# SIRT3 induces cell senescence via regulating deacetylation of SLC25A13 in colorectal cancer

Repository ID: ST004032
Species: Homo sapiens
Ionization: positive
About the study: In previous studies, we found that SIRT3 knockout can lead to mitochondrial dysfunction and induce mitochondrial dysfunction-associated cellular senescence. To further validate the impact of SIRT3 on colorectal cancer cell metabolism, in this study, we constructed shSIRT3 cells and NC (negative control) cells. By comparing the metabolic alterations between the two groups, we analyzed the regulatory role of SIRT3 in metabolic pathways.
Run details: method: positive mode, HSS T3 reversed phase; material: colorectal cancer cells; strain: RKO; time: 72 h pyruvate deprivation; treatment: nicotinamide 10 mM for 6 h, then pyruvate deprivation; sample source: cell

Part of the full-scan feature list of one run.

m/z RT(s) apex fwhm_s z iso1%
84.9599 277 8.0e5 209 - -
322.0752 278 1.4e6 12 1 12
338.0997 279 7.6e5 14 - -
322.1050 279 6.0e5 16 - -
163.9394 280 1.2e6 138 - -
101.0597 281 1.8e6 124 - -
233.1484 283 1.0e6 13 - -
240.1079 286 7.3e5 14 - -
95.0605 286 3.5e5 126 - -
125.0957 288 4.8e5 136 - -
163.0593 290 4.9e5 253 - -
174.0753 291 5.4e5 48 - -
104.0705 295 1.3e6 127 - -
181.9499 295 6.6e5 117 - -
154.0856 295 4.8e5 136 - -
121.1220 295 1.3e6 192 - -
129.0542 295 1.2e6 263 - -
120.9805 295 4.7e5 57 - -
154.0492 298 3.7e5 97 - -
141.9580 299 3.9e6 37 - -
192.0858 299 1.5e6 26 1 10
101.0961 300 4.9e6 155 - -
237.2200 300 3.6e5 92 - -
87.0806 301 2.8e6 137 - -
219.1733 302 4.2e5 131 - -
164.0559 303 5.5e5 14 - -
102.9702 304 9.8e5 203 - -
259.0912 304 6.0e5 16 - -
320.0893 305 3.0e6 10 1 14
136.9526 306 4.8e6 4 - -
118.9423 306 4.4e6 4 - -
131.9737 306 2.4e6 4 - -
108.9581 306 2.2e6 4 - -
192.9785 306 1.3e6 3 - -
149.9397 306 8.1e5 4 - -
164.9473 306 8.1e5 4 - -
139.9626 306 7.1e5 5 - -
88.9525 306 5.5e5 5 - -
180.9889 306 4.4e5 5 - -
334.0410 307 9.3e5 4 1 29
111.9682 307 4.1e5 4 - -
258.0530 309 1.0e6 11 - -
228.0967 309 4.0e5 10 - -
276.0633 310 3.4e5 12 - -
177.9914 311 5.9e5 129 - -
191.9706 312 3.8e5 113 - -
295.0942 315 3.4e5 7 - -
314.1216 316 8.9e5 24 1 17
160.0961 318 4.4e5 133 - -
129.0905 318 3.4e5 126 - -
108.0443 319 1.3e6 234 - -
140.0699 319 6.8e5 61 - -
294.1531 319 5.7e5 41 - -
221.0910 325 5.9e5 15 - -
238.0923 325 4.7e5 13 - -
220.0804 328 6.3e5 17 - -
145.0060 329 5.4e5 15 - -
97.0077 329 3.6e5 133 - -
88.0233 335 3.5e5 14 - -
115.0750 336 6.4e5 21 - -
362.0841 336 5.5e5 25 - -
664.1127 337 1.3e6 23 - -
362.1537 338 8.0e5 12 1 17
359.0154 338 4.3e5 21 - -
334.0410 339 4.0e6 4 2 27
131.9737 339 3.7e6 4 - -
108.9581 339 2.8e6 4 - -
192.9785 339 1.7e6 4 - -
139.9626 339 1.5e6 4 - -
157.9731 339 1.2e6 3 - -
149.9397 339 1.1e6 3 - -
223.9872 339 1.1e6 4 - -
164.9474 339 9.4e5 3 - -
111.9682 339 7.9e5 4 - -
115.0364 339 6.1e5 4 - -
359.5189 339 5.8e5 6 - -
155.9739 339 5.7e5 5 - -
140.9611 339 5.1e5 5 - -
142.9585 339 5.1e5 6 - -
308.8983 339 3.8e5 4 - -
135.9557 339 3.6e5 5 - -
139.9872 339 3.4e5 13 - -
97.9687 340 6.1e5 3 - -
140.0699 344 7.4e5 19 - -
162.0576 345 4.0e5 20 - -
102.0549 346 3.2e6 38 - -
101.0961 348 4.6e6 10 - -
118.0860 349 3.0e6 32 - -
204.1221 351 3.4e5 16 - -
101.0961 354 5.2e6 9 - -
136.0612 354 1.7e6 5 - -
702.0430 355 3.5e5 9 - -
152.0560 356 3.6e6 8 - -
203.1381 356 2.8e6 11 1 12
136.9526 356 2.7e6 4 - -
334.5426 356 1.3e6 4 2 51
192.9785 356 6.5e5 4 - -
668.0751 356 6.1e5 8 1 55
157.9731 356 4.7e5 4 - -
202.0151 356 3.7e5 4 - -
